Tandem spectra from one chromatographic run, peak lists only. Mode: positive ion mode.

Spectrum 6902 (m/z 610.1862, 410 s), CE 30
Product m/z | 73.0470 | 91.0576 | 114.0737 | 149.0452 | 167.0560 | 221.0852 | 225.0432 | 239.0957 | 240.0966 | 268.9795 | 281.0522 | 285.0106 | 286.0111 | 299.0627 | 300.0638 | 344.9779 | 355.0711 | 356.0721 | 400.9860 | 415.0372 | 418.9967 | 497.2741
Abundance | 52 | 32 | 18 | 22 | 16 | 29 | 5 | 40 | 5 | 5 | 12 | 81 | 10 | 46 | 6 | 13 | 100 | 20 | 14 | 8 | 20 | 8

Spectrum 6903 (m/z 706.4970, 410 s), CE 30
Product m/z | 164.0939 | 184.0742 | 439.2059 | 495.2673 | 496.2699 | 551.3302 | 552.3340 | 607.3934
Abundance | 6 | 8 | 17 | 100 | 18 | 60 | 11 | 15

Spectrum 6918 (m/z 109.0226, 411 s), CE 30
Product m/z | 42.0340 | 68.9935 | 77.0013 | 77.9990 | 86.0067 | 87.0043 | 96.0096 | 98.0140
Abundance | 27 | 3 | 5 | 48 | 10 | 100 | 3 | 3

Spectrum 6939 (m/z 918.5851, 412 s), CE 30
Product m/z | 319.2247 | 503.2461 | 504.2492 | 521.2551 | 547.2356 | 548.2392 | 551.2612 | 552.2734 | 553.2781 | 565.2468 | 566.2496 | 578.2495 | 579.2604 | 580.2651 | 581.2711 | 606.2495 | 607.2555 | 608.2604 | 637.4825 | 639.2822 | 639.4948 | 640.2858
Abundance | 25 | 35 | 24 | 23 | 33 | 28 | 18 | 43 | 27 | 74 | 53 | 16 | 100 | 92 | 21 | 25 | 75 | 58 | 45 | 57 | 45 | 49

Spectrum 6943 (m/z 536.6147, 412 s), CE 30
Product m/z | 73.0470 | 91.0576 | 114.0741 | 149.0452 | 167.0560 | 190.0723 | 221.0856 | 223.0650 | 239.0960 | 281.0521 | 282.0525 | 282.2805 | 299.0628 | 300.0632 | 322.0780 | 326.9675 | 344.9779 | 345.9787 | 359.0297 | 415.0378 | 416.0383 | 536.6141
Abundance | 4 | 2 | 2 | 8 | 7 | 2 | 2 | 2 | 3 | 8 | 2 | 5 | 28 | 5 | 2 | 1 | 7 | 2 | 4 | 5 | 1 | 100

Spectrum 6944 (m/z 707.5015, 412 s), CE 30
Product m/z | 439.2045 | 495.2672 | 496.2705 | 551.3299 | 552.3330 | 607.3930
Abundance | 17 | 100 | 11 | 64 | 7 | 17

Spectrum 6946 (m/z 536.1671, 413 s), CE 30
Product m/z | 73.0470 | 91.0575 | 114.0737 | 149.0453 | 167.0559 | 190.0722 | 221.0845 | 223.0650 | 225.0437 | 239.0955 | 281.0518 | 282.0539 | 282.2804 | 299.0627 | 300.0628 | 322.0785 | 344.9777 | 345.9750 | 359.0296 | 367.9935 | 415.0382 | 416.0388
Abundance | 9 | 10 | 8 | 22 | 27 | 9 | 5 | 6 | 5 | 10 | 21 | 4 | 9 | 100 | 18 | 7 | 22 | 4 | 14 | 7 | 16 | 5

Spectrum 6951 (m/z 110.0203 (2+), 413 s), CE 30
Product m/z | 68.9936 | 77.5005 | 77.9989 | 78.5005 | 86.0066 | 86.5058 | 87.0042 | 87.5056 | 88.0044 | 89.5069 | 90.0085 | 98.5123 | 99.0136 | 99.5124 | 110.0203 | 113.9640 | 131.9746 | 154.9906
Abundance | 3 | 3 | 63 | 3 | 4 | 4 | 100 | 5 | 5 | 54 | 4 | 59 | 4 | 5 | 34 | 35 | 13 | 6

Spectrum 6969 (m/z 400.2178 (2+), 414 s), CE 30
Product m/z | 86.0965 | 91.0545 | 109.1019 | 147.1172 | 148.1208 | 175.0157 | 184.0742 | 264.2696 | 265.2739 | 336.3210 | 352.6785 | 454.1824 | 473.1620 | 491.1656 | 492.1659 | 514.1827 | 547.2285 | 548.2339 | 570.2484 | 588.2565 | 589.2589 | 611.2764
Abundance | 6 | 9 | 7 | 100 | 13 | 16 | 54 | 30 | 11 | 6 | 14 | 6 | 16 | 52 | 10 | 24 | 71 | 23 | 11 | 39 | 10 | 8

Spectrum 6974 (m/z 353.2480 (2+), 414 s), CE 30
Product m/z | 81.0700 | 83.0858 | 85.1014 | 95.0858 | 97.1015 | 103.0756 | 109.1017 | 113.9644 | 123.1173 | 146.9745 | 169.9909 | 311.1678 | 312.1715 | 328.1827 | 329.1785 | 330.1820 | 347.1883 | 370.2053 | 385.2039 | 386.2079 | 393.2219 | 426.2325
Abundance | 20 | 12 | 28 | 29 | 9 | 15 | 18 | 6 | 5 | 15 | 9 | 45 | 8 | 7 | 100 | 26 | 24 | 7 | 37 | 12 | 9 | 10

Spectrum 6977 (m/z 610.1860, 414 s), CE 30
Product m/z | 73.0471 | 91.0576 | 114.0737 | 149.0453 | 167.0560 | 221.0851 | 225.0441 | 239.0958 | 240.0965 | 268.9782 | 281.0521 | 285.0107 | 286.0107 | 299.0628 | 300.0630 | 344.9776 | 355.0712 | 356.0719 | 400.9855 | 415.0384 | 418.9966 | 497.2725
Abundance | 48 | 30 | 18 | 20 | 16 | 27 | 5 | 42 | 5 | 5 | 13 | 73 | 8 | 45 | 6 | 12 | 100 | 19 | 14 | 8 | 19 | 8

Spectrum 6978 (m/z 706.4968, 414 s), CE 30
Product m/z | 164.0937 | 184.0740 | 439.2043 | 495.2674 | 496.2707 | 551.3301 | 552.3342 | 607.3925 | 608.3940
Abundance | 5 | 4 | 17 | 100 | 16 | 58 | 12 | 13 | 3

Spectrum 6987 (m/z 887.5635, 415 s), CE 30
Product m/z | 473.2368 | 515.2461 | 520.2422 | 531.2405 | 547.2350 | 548.2392 | 549.2469 | 550.2642 | 559.2358 | 575.2675 | 579.2613 | 580.2651 | 581.2690 | 591.2618 | 592.2641 | 606.2488 | 607.2549 | 608.2605 | 609.2679 | 610.2725 | 858.5640 | 887.5624
Abundance | 8 | 14 | 7 | 15 | 55 | 100 | 48 | 9 | 8 | 17 | 10 | 17 | 6 | 27 | 6 | 10 | 52 | 86 | 56 | 8 | 8 | 6

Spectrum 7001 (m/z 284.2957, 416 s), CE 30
Product m/z | 116.1071 | 284.2955
Abundance | 1 | 100

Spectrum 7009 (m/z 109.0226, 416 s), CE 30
Product m/z | 42.0340 | 77.0013 | 77.9990 | 86.0066 | 87.0042 | 96.0097 | 98.0139
Abundance | 27 | 5 | 55 | 10 | 100 | 3 | 4

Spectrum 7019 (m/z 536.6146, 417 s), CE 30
Product m/z | 73.0469 | 91.0575 | 114.0737 | 149.0454 | 167.0559 | 190.0726 | 221.0850 | 223.0646 | 225.0444 | 239.0960 | 281.0518 | 282.0525 | 282.2799 | 299.0626 | 300.0630 | 322.0794 | 344.9775 | 345.9781 | 359.0291 | 367.9943 | 415.0397 | 536.6140
Abundance | 4 | 3 | 1 | 7 | 7 | 2 | 1 | 2 | 1 | 2 | 7 | 1 | 5 | 24 | 6 | 2 | 6 | 2 | 4 | 1 | 3 | 100

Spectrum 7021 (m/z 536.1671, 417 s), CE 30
Product m/z | 71.0857 | 73.0470 | 91.0576 | 114.0737 | 149.0452 | 167.0560 | 190.0719 | 221.0854 | 223.0646 | 225.0439 | 239.0953 | 281.0518 | 282.2800 | 299.0626 | 300.0631 | 322.0786 | 344.9773 | 345.9765 | 359.0302 | 367.9935 | 415.0386 | 416.0365
Abundance | 4 | 11 | 10 | 10 | 21 | 28 | 10 | 5 | 7 | 5 | 9 | 22 | 8 | 100 | 19 | 7 | 24 | 4 | 13 | 6 | 15 | 5

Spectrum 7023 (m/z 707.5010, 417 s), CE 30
Product m/z | 439.2046 | 495.2671 | 496.2702 | 551.3298 | 552.3333 | 607.3927
Abundance | 15 | 100 | 11 | 63 | 6 | 17

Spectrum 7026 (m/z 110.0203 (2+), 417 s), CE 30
Product m/z | 68.9935 | 77.9989 | 78.5004 | 86.0066 | 86.5058 | 87.0042 | 87.5056 | 88.0044 | 89.5069 | 90.0085 | 98.5123 | 99.0137 | 99.5124 | 110.0203 | 113.9640 | 131.9746 | 154.9906
Abundance | 4 | 59 | 3 | 4 | 4 | 100 | 5 | 5 | 57 | 4 | 62 | 5 | 5 | 37 | 35 | 13 | 6

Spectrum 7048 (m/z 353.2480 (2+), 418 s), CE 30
Product m/z | 81.0700 | 83.0858 | 85.1014 | 95.0859 | 97.1016 | 103.0759 | 109.1016 | 123.1179 | 146.9746 | 169.9908 | 311.1684 | 312.1742 | 328.1840 | 329.1785 | 329.2251 | 330.1815 | 347.1896 | 367.1965 | 385.2048 | 386.2102 | 393.2228 | 426.2336
Abundance | 25 | 17 | 27 | 39 | 13 | 20 | 19 | 10 | 14 | 8 | 66 | 15 | 10 | 100 | 8 | 22 | 20 | 8 | 55 | 11 | 6 | 8

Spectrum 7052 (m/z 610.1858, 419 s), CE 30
Product m/z | 73.0470 | 91.0576 | 114.0736 | 149.0453 | 167.0558 | 221.0851 | 225.0440 | 239.0956 | 268.9786 | 281.0521 | 285.0104 | 286.0108 | 299.0627 | 300.0629 | 344.9774 | 355.0710 | 356.0713 | 400.9857 | 415.0376 | 418.9964 | 441.2126 | 497.2734
Abundance | 53 | 28 | 16 | 23 | 16 | 28 | 5 | 38 | 5 | 13 | 74 | 10 | 42 | 6 | 11 | 100 | 19 | 13 | 9 | 17 | 5 | 7

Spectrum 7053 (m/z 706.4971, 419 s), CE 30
Product m/z | 164.0932 | 439.2038 | 495.2671 | 496.2702 | 551.3300 | 552.3339 | 607.3928 | 608.3922
Abundance | 4 | 17 | 100 | 17 | 55 | 11 | 15 | 3

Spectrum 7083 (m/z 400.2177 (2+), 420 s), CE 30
Product m/z | 91.0547 | 95.0857 | 109.1016 | 147.0134 | 147.1173 | 148.1203 | 161.1333 | 184.0741 | 264.2711 | 336.3273 | 352.6804 | 473.1582 | 491.1638 | 492.1699 | 514.1821 | 531.1978 | 547.2288 | 548.2346 | 570.2468 | 588.2567 | 589.2613 | 611.2754
Abundance | 8 | 9 | 9 | 7 | 100 | 11 | 13 | 36 | 28 | 13 | 19 | 16 | 62 | 21 | 20 | 8 | 62 | 20 | 16 | 39 | 17 | 15

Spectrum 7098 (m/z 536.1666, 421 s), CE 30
Product m/z | 73.0471 | 85.1015 | 91.0577 | 95.0858 | 114.0737 | 149.0452 | 167.0559 | 190.0722 | 223.0645 | 239.0952 | 281.0518 | 282.2803 | 299.0626 | 300.0630 | 322.0782 | 326.9679 | 344.9778 | 345.9758 | 359.0293 | 367.9922 | 415.0379 | 416.0397
Abundance | 16 | 5 | 8 | 4 | 5 | 29 | 23 | 7 | 6 | 9 | 28 | 10 | 100 | 15 | 6 | 4 | 25 | 4 | 13 | 5 | 19 | 6

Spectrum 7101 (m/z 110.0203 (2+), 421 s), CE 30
Product m/z | 68.9933 | 77.9990 | 86.0066 | 86.5058 | 87.0042 | 87.5056 | 88.0045 | 89.5070 | 90.0086 | 98.5123 | 99.0136 | 99.5124 | 110.0204 | 113.9640 | 131.9746 | 154.9907
Abundance | 4 | 57 | 4 | 3 | 100 | 6 | 5 | 51 | 4 | 64 | 5 | 5 | 37 | 34 | 12 | 6

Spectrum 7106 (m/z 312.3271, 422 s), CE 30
Product m/z | 116.1071 | 312.3270
Abundance | 1 | 100

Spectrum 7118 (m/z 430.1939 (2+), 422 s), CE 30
Product m/z | 91.0578 | 95.0865 | 113.0422 | 164.0844 | 165.0915 | 167.0553 | 167.0709 | 177.0923 | 187.9865 | 201.6799 | 205.1240 | 219.9939 | 244.0497 | 244.5526 | 248.0272 | 276.0565 | 302.2589 | 304.0887 | 359.0266 | 360.0303 | 373.1317 | 495.0467
Abundance | 12 | 11 | 11 | 18 | 100 | 11 | 44 | 11 | 17 | 10 | 17 | 44 | 25 | 12 | 41 | 44 | 11 | 21 | 11 | 25 | 23 | 12

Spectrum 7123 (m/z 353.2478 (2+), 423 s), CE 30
Product m/z | 81.0702 | 83.0858 | 85.1014 | 95.0858 | 97.1016 | 103.0755 | 109.1017 | 113.9641 | 123.1179 | 146.9743 | 311.1681 | 312.1705 | 328.1841 | 329.1787 | 329.2256 | 330.1817 | 347.1880 | 348.1934 | 385.2039 | 386.2101 | 409.6184 | 426.2339
Abundance | 17 | 14 | 32 | 30 | 7 | 26 | 17 | 7 | 6 | 13 | 50 | 10 | 6 | 100 | 8 | 21 | 22 | 7 | 40 | 13 | 5 | 10

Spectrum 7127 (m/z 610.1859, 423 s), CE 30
Product m/z | 73.0470 | 91.0576 | 114.0737 | 149.0453 | 167.0559 | 221.0850 | 225.0439 | 239.0957 | 268.9790 | 281.0518 | 285.0105 | 286.0114 | 299.0627 | 300.0627 | 344.9772 | 355.0710 | 356.0717 | 400.9861 | 415.0367 | 418.9966 | 441.2101 | 497.2733
Abundance | 52 | 30 | 16 | 20 | 16 | 29 | 5 | 42 | 5 | 12 | 76 | 9 | 44 | 6 | 12 | 100 | 21 | 15 | 8 | 19 | 5 | 10

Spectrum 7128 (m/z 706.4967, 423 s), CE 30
Product m/z | 164.0938 | 439.2043 | 495.2672 | 496.2699 | 551.3301 | 552.3337 | 607.3934 | 608.3973
Abundance | 4 | 17 | 100 | 15 | 57 | 12 | 14 | 4

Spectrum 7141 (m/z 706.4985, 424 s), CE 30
Product m/z | 164.0934 | 439.2045 | 495.2671 | 496.2703 | 551.3299 | 552.3336 | 607.3928 | 608.3945
Abundance | 3 | 16 | 100 | 18 | 59 | 12 | 14 | 4

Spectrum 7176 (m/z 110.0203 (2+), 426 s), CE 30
Product m/z | 68.9935 | 77.9990 | 78.5005 | 86.0066 | 86.5058 | 87.0043 | 87.5055 | 88.0044 | 89.5070 | 90.0085 | 98.5123 | 99.0136 | 99.5125 | 110.0203 | 113.9640 | 131.9746 | 154.9908
Abundance | 4 | 54 | 3 | 4 | 4 | 100 | 5 | 4 | 51 | 4 | 64 | 5 | 6 | 37 | 33 | 13 | 7

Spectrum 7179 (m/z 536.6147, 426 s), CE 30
Product m/z | 71.0859 | 73.0470 | 91.0575 | 114.0737 | 149.0454 | 167.0558 | 190.0718 | 221.0856 | 223.0642 | 239.0961 | 264.2694 | 281.0514 | 282.0529 | 282.2796 | 299.0624 | 300.0630 | 322.0795 | 344.9773 | 345.9778 | 359.0284 | 415.0379 | 536.6138
Abundance | 1 | 2 | 2 | 1 | 4 | 4 | 1 | 1 | 1 | 1 | 1 | 5 | 1 | 4 | 17 | 4 | 1 | 4 | 1 | 2 | 2 | 100

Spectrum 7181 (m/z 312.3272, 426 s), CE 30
Product m/z | 312.2309 | 312.3270
Abundance | 1 | 100

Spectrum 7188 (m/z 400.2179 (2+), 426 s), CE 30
Product m/z | 91.0545 | 95.0862 | 133.1010 | 147.1173 | 148.1209 | 161.1333 | 184.0738 | 264.2693 | 265.2724 | 352.6805 | 473.1562 | 491.1655 | 492.1679 | 507.4118 | 514.1833 | 531.1905 | 547.2271 | 548.2330 | 570.2487 | 588.2572 | 589.2650 | 611.2725
Abundance | 10 | 7 | 7 | 100 | 14 | 16 | 39 | 21 | 7 | 17 | 21 | 56 | 17 | 6 | 20 | 6 | 80 | 21 | 16 | 46 | 10 | 14

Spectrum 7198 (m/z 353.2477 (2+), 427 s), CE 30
Product m/z | 75.3889 | 81.0701 | 83.0859 | 85.1014 | 95.0858 | 97.1014 | 103.0759 | 109.1017 | 113.9648 | 123.1173 | 137.1334 | 146.9745 | 311.1689 | 312.1712 | 328.1814 | 329.1786 | 330.1791 | 347.1902 | 370.2069 | 385.2047 | 386.2083 | 426.2311
Abundance | 5 | 25 | 17 | 30 | 40 | 11 | 28 | 14 | 6 | 9 | 6 | 14 | 55 | 9 | 5 | 100 | 20 | 23 | 7 | 41 | 11 | 12

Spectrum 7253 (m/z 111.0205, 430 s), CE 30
Product m/z | 42.0340 | 68.9935 | 77.9990 | 87.0042 | 88.0044 | 89.0021 | 90.0084 | 99.0137 | 111.0205
Abundance | 31 | 4 | 52 | 100 | 15 | 4 | 6 | 8 | 8

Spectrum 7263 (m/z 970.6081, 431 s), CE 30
Product m/z | 605.3061 | 632.2890 | 633.2956 | 634.2993 | 664.3127 | 692.3099 | 693.3129 | 883.6007 | 884.6017 | 911.5974 | 912.5980
Abundance | 7 | 68 | 100 | 20 | 4 | 35 | 10 | 7 | 3 | 19 | 10

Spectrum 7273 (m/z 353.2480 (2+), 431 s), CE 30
Product m/z | 81.0702 | 83.0860 | 85.1013 | 95.0858 | 97.1019 | 103.0756 | 109.1019 | 113.9641 | 146.9745 | 309.1530 | 310.1709 | 311.1673 | 312.1713 | 328.1806 | 329.1782 | 330.1822 | 347.1898 | 351.1972 | 367.1943 | 370.2075 | 385.2053 | 386.2076
Abundance | 22 | 16 | 27 | 42 | 14 | 26 | 19 | 11 | 12 | 6 | 6 | 53 | 9 | 8 | 100 | 17 | 22 | 7 | 7 | 6 | 41 | 12

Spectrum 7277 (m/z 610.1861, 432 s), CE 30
Product m/z | 73.0471 | 91.0576 | 114.0737 | 149.0454 | 167.0561 | 221.0851 | 225.0440 | 239.0958 | 267.0002 | 268.9789 | 281.0520 | 285.0107 | 286.0112 | 299.0628 | 300.0623 | 344.9779 | 355.0712 | 356.0719 | 400.9857 | 415.0381 | 418.9963 | 497.2751
Abundance | 60 | 28 | 16 | 24 | 13 | 32 | 6 | 39 | 5 | 5 | 15 | 75 | 11 | 45 | 6 | 11 | 100 | 22 | 17 | 9 | 19 | 9

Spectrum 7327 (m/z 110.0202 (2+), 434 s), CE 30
Product m/z | 68.9934 | 77.9989 | 86.0066 | 86.5058 | 87.0042 | 87.5055 | 88.0044 | 89.5069 | 90.0083 | 98.5123 | 99.0137 | 99.5124 | 110.0203 | 113.9639 | 131.9746 | 154.9906
Abundance | 3 | 51 | 4 | 4 | 100 | 5 | 4 | 52 | 4 | 62 | 5 | 7 | 40 | 34 | 12 | 7

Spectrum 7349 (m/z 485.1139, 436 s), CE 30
Product m/z | 54.0140 | 75.0635 | 133.1012 | 205.9009 | 319.1361 | 362.7054 | 385.2441 | 485.1137
Abundance | 5 | 3 | 16 | 3 | 4 | 4 | 3 | 100

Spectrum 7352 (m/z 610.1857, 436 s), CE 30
Product m/z | 73.0470 | 91.0576 | 114.0736 | 149.0452 | 167.0558 | 221.0850 | 239.0956 | 266.9996 | 268.9791 | 281.0518 | 285.0105 | 286.0108 | 299.0626 | 300.0641 | 344.9772 | 355.0709 | 356.0717 | 400.9856 | 415.0381 | 418.9963 | 441.2117 | 497.2736
Abundance | 58 | 26 | 16 | 22 | 14 | 31 | 36 | 5 | 5 | 14 | 77 | 9 | 44 | 7 | 12 | 100 | 21 | 16 | 8 | 20 | 6 | 11

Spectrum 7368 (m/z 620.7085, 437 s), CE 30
Product m/z | 68.9693 | 69.0808 | 89.0600 | 264.2687 | 620.7081
Abundance | 4 | 1 | 1 | 1 | 100

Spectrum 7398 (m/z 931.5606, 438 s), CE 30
Product m/z | 494.2334 | 517.2250 | 535.2340 | 551.2294 | 561.2146 | 565.2465 | 566.2530 | 567.2584 | 575.2308 | 579.2254 | 580.2277 | 593.2410 | 594.2461 | 603.2255 | 620.2303 | 621.2358 | 622.2402 | 625.2661 | 635.2515 | 653.2625 | 654.2653 | 829.5284
Abundance | 8 | 34 | 24 | 10 | 22 | 88 | 100 | 20 | 20 | 45 | 9 | 93 | 42 | 12 | 10 | 62 | 22 | 20 | 26 | 85 | 21 | 8

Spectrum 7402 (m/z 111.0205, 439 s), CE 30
Product m/z | 42.0340 | 68.9935 | 77.9989 | 87.0042 | 88.0044 | 89.0021 | 90.0083 | 99.0136 | 111.0205
Abundance | 28 | 3 | 49 | 100 | 15 | 4 | 7 | 7 | 10

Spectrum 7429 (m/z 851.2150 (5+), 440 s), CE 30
Product m/z | 233.1756 | 355.0721 | 563.3803 | 621.4240 | 641.4338 | 670.4610 | 679.4664 | 699.4792 | 728.4975 | 737.5035 | 738.5109 | 795.5460 | 853.5883 | 854.5981 | 911.6300 | 912.6389 | 969.6767 | 970.6827 | 1027.7158 | 1085.7610 | 1086.7563 | 1143.7960
Abundance | 59 | 54 | 34 | 48 | 45 | 38 | 62 | 40 | 34 | 83 | 33 | 92 | 100 | 44 | 92 | 49 | 82 | 38 | 68 | 53 | 33 | 45

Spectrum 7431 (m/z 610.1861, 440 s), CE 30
Product m/z | 73.0470 | 91.0575 | 114.0736 | 149.0453 | 167.0559 | 221.0849 | 239.0957 | 266.9994 | 268.9792 | 281.0516 | 285.0105 | 286.0111 | 299.0627 | 300.0633 | 344.9772 | 355.0710 | 356.0715 | 400.9854 | 415.0376 | 418.9969 | 441.2104 | 497.2743
Abundance | 60 | 23 | 13 | 25 | 13 | 32 | 38 | 8 | 6 | 15 | 71 | 9 | 44 | 6 | 11 | 100 | 19 | 19 | 9 | 16 | 7 | 10

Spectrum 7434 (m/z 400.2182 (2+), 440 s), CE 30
Product m/z | 91.0547 | 109.0647 | 109.1016 | 126.8926 | 147.1173 | 148.1211 | 149.0236 | 161.1328 | 184.0744 | 264.2724 | 352.6779 | 473.1558 | 474.1604 | 491.1650 | 492.1683 | 514.1840 | 547.2296 | 548.2334 | 570.2480 | 588.2550 | 589.2647 | 611.2739
Abundance | 14 | 14 | 9 | 8 | 100 | 12 | 9 | 12 | 24 | 9 | 15 | 25 | 9 | 47 | 17 | 16 | 76 | 22 | 11 | 49 | 20 | 13

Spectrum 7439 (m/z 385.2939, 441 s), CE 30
Product m/z | 57.0701 | 184.0740 | 264.2693 | 385.2939
Abundance | 1 | 2 | 1 | 100

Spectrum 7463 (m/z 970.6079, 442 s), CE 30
Product m/z | 605.3053 | 632.2889 | 633.2956 | 634.2990 | 664.3142 | 692.3101 | 693.3138 | 883.5999 | 884.6025 | 911.5955 | 912.5989
Abundance | 7 | 64 | 100 | 20 | 4 | 34 | 10 | 6 | 3 | 20 | 9

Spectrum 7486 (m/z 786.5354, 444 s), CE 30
Product m/z | 86.0967 | 124.0873 | 125.0718 | 184.0739 | 439.2048 | 495.2673 | 496.2704 | 551.3303 | 552.3347 | 607.3926 | 786.5406
Abundance | 4 | 100 | 3 | 77 | 7 | 46 | 9 | 25 | 5 | 6 | 14

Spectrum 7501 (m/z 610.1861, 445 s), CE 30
Product m/z | 73.0471 | 91.0577 | 114.0737 | 149.0453 | 167.0561 | 221.0851 | 225.0436 | 239.0960 | 267.0001 | 281.0523 | 285.0107 | 286.0110 | 299.0627 | 300.0643 | 344.9782 | 355.0713 | 356.0720 | 400.9864 | 415.0375 | 418.9964 | 441.2103 | 497.2748
Abundance | 59 | 25 | 13 | 22 | 14 | 33 | 5 | 37 | 5 | 13 | 72 | 8 | 43 | 6 | 13 | 100 | 20 | 16 | 9 | 16 | 6 | 8

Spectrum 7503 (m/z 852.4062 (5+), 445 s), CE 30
Product m/z | 554.3721 | 583.3939 | 612.4128 | 621.4207 | 641.4362 | 641.9335 | 670.4548 | 670.9592 | 679.4631 | 699.4760 | 699.9815 | 728.4975 | 737.5007 | 757.5224 | 795.5483 | 796.5525 | 854.5937 | 911.6312 | 912.6298 | 969.6747 | 1027.7119 | 1085.7554
Abundance | 49 | 50 | 48 | 58 | 65 | 51 | 64 | 49 | 71 | 69 | 59 | 73 | 84 | 57 | 100 | 49 | 63 | 86 | 54 | 92 | 80 | 54

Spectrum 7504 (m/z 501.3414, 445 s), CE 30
Product m/z | 179.9100 | 261.1302 | 319.0916 | 319.1375 | 320.1386 | 425.9421 | 443.3347 | 444.3372 | 501.3388
Abundance | 1 | 2 | 1 | 29 | 3 | 1 | 7 | 1 | 100

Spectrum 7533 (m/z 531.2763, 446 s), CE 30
Product m/z | 119.0859 | 120.0893 | 133.0653
Abundance | 100 | 6 | 12

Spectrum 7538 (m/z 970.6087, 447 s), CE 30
Product m/z | 605.3059 | 632.2890 | 633.2956 | 634.2994 | 664.3154 | 692.3101 | 693.3134 | 883.6009 | 911.5958 | 912.5994
Abundance | 7 | 65 | 100 | 20 | 4 | 34 | 10 | 7 | 19 | 9

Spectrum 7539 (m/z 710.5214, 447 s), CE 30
Product m/z | 439.2051 | 440.2082 | 441.2114 | 495.2675 | 496.2710 | 497.2741 | 498.2794 | 551.3309 | 552.3339 | 553.3371 | 608.3967 | 609.3991
Abundance | 11 | 18 | 5 | 41 | 100 | 41 | 4 | 13 | 58 | 29 | 16 | 11

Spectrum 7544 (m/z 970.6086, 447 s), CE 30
Product m/z | 605.3044 | 606.3135 | 632.2890 | 633.2946 | 634.2990 | 635.3027 | 692.3098 | 693.3134 | 694.3154 | 737.5040 | 795.5473 | 853.5870 | 884.6050 | 911.6015 | 912.5989 | 913.6061
Abundance | 6 | 4 | 46 | 100 | 53 | 6 | 20 | 22 | 3 | 3 | 3 | 3 | 6 | 11 | 18 | 4

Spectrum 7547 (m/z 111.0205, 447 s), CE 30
Product m/z | 42.0340 | 68.9935 | 77.9990 | 87.0043 | 88.0044 | 89.0021 | 90.0083 | 96.0096 | 97.0099 | 99.0136 | 111.0205
Abundance | 27 | 3 | 44 | 100 | 16 | 3 | 6 | 4 | 4 | 7 | 9

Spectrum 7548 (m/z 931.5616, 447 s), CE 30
Product m/z | 494.2339 | 517.2258 | 535.2351 | 551.2293 | 561.2153 | 565.2463 | 566.2530 | 567.2581 | 575.2305 | 579.2252 | 580.2297 | 593.2412 | 594.2462 | 603.2286 | 620.2277 | 621.2368 | 622.2407 | 625.2686 | 635.2521 | 636.2570 | 653.2626 | 654.2650
Abundance | 7 | 25 | 19 | 8 | 15 | 94 | 100 | 17 | 16 | 29 | 7 | 70 | 33 | 10 | 9 | 48 | 16 | 17 | 22 | 7 | 62 | 18

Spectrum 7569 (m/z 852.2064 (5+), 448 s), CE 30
Product m/z | 554.3732 | 583.3929 | 612.4149 | 621.4220 | 641.4372 | 670.4579 | 679.4648 | 699.4774 | 699.9777 | 728.4980 | 728.9969 | 737.5054 | 795.5465 | 796.5507 | 854.5914 | 911.6315 | 912.6302 | 969.6722 | 970.6800 | 1027.7183 | 1028.7220 | 1085.7544
Abundance | 45 | 55 | 45 | 49 | 68 | 58 | 60 | 54 | 40 | 48 | 41 | 79 | 100 | 42 | 52 | 96 | 49 | 87 | 41 | 66 | 41 | 54

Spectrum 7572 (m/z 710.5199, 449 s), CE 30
Product m/z | 439.2039 | 440.2082 | 441.2125 | 495.2674 | 496.2707 | 497.2736 | 498.2812 | 551.3302 | 552.3336 | 553.3365 | 608.3958 | 609.4000
Abundance | 11 | 17 | 5 | 43 | 100 | 36 | 3 | 16 | 58 | 27 | 14 | 10

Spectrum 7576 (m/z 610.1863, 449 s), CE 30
Product m/z | 73.0471 | 91.0576 | 114.0736 | 149.0452 | 167.0560 | 221.0851 | 225.0441 | 239.0957 | 266.9993 | 268.9788 | 281.0519 | 285.0106 | 286.0111 | 299.0627 | 300.0633 | 344.9778 | 355.0712 | 356.0714 | 400.9857 | 415.0380 | 418.9969 | 497.2743
Abundance | 58 | 26 | 14 | 24 | 13 | 31 | 6 | 39 | 7 | 5 | 15 | 75 | 9 | 49 | 7 | 12 | 100 | 22 | 16 | 9 | 16 | 10

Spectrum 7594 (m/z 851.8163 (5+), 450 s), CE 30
Product m/z | 233.1752 | 563.3792 | 583.3943 | 612.4158 | 621.4218 | 641.4370 | 670.4570 | 679.4626 | 699.4781 | 728.4980 | 737.5070 | 795.5465 | 796.5509 | 853.5877 | 911.6303 | 912.6328 | 969.6746 | 970.6761 | 1027.7169 | 1028.7200 | 1085.7655 | 1143.8043
Abundance | 36 | 36 | 45 | 47 | 43 | 40 | 40 | 53 | 37 | 37 | 68 | 80 | 38 | 100 | 91 | 40 | 78 | 41 | 64 | 36 | 57 | 37

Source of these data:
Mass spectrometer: Thermo Orbitrap Exploris 120
Method: positive ion mode
Treatment: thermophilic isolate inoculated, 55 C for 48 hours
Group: thermophile
Material: sterilized milk culture
Strain: isolate BR2
Sample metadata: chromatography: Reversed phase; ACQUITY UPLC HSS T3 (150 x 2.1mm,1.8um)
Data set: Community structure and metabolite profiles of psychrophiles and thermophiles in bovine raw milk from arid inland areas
